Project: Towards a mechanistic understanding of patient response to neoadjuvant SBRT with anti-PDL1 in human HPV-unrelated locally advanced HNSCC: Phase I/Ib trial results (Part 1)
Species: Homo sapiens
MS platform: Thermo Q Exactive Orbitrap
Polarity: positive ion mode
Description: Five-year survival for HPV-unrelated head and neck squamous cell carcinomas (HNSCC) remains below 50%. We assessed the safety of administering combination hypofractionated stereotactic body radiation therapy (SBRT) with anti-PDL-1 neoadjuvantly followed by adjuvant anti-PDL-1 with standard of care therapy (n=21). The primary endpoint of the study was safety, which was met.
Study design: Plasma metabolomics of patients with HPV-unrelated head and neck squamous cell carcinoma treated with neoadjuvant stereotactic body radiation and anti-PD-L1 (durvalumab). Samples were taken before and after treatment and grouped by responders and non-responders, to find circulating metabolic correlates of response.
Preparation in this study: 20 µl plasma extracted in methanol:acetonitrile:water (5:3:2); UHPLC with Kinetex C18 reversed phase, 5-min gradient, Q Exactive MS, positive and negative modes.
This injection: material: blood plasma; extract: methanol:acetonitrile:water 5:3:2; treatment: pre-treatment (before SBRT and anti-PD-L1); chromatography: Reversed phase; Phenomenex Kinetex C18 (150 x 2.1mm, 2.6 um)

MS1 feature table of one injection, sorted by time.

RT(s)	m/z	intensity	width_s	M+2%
115	811.667	1.9e5	7	-
115	781.555	1.9e5	10	-
115	155.047	1.9e5	2	-
115	759.634	1.7e5	6	-
115	140.011	1.6e5	4	-
115	736.575	1.5e5	7	-
115	570.355	1.4e5	7	-
115	105.043	1.4e5	13	-
115	482.324	1.4e5	5	-
115	732.552	1.3e5	10	-
115	800.614	1.3e5	9	-
115	583.207	1.2e5	6	-
115	226.216	1.2e5	4	-
115	310.075	1.1e5	2	-
115	537.149	1.1e5	5	-
115	216.196	1.1e5	3	-
115	446.120	1.1e5	6	-
115	257.222	9.0e4	2	-
115	730.537	8.9e4	5	-
115	382.271	8.8e4	4	-
115	171.138	8.3e4	9	-
115	729.589	7.7e4	6	-
115	520.138	6.7e4	2	-
115	340.248	6.7e4	3	-
115	720.552	6.1e4	5	-
115	650.438	6.1e4	5	-
115	129.127	6.0e4	3	-
115	832.583	5.7e4	5	-
115	118.123	5.6e4	5	-
115	731.604	5.6e4	6	-
115	510.391	5.5e4	8	-
115	151.061	5.3e4	3	-
115	267.185	4.8e4	3	-
115	799.666	4.5e4	5	-
115	509.342	4.1e4	5	-
115	773.651	3.6e4	7	-
115	127.075	3.6e4	6	-
116	200.164	8.5e4	4	-
116	717.588	4.6e4	4	-
117	468.308	2.2e5	5	-
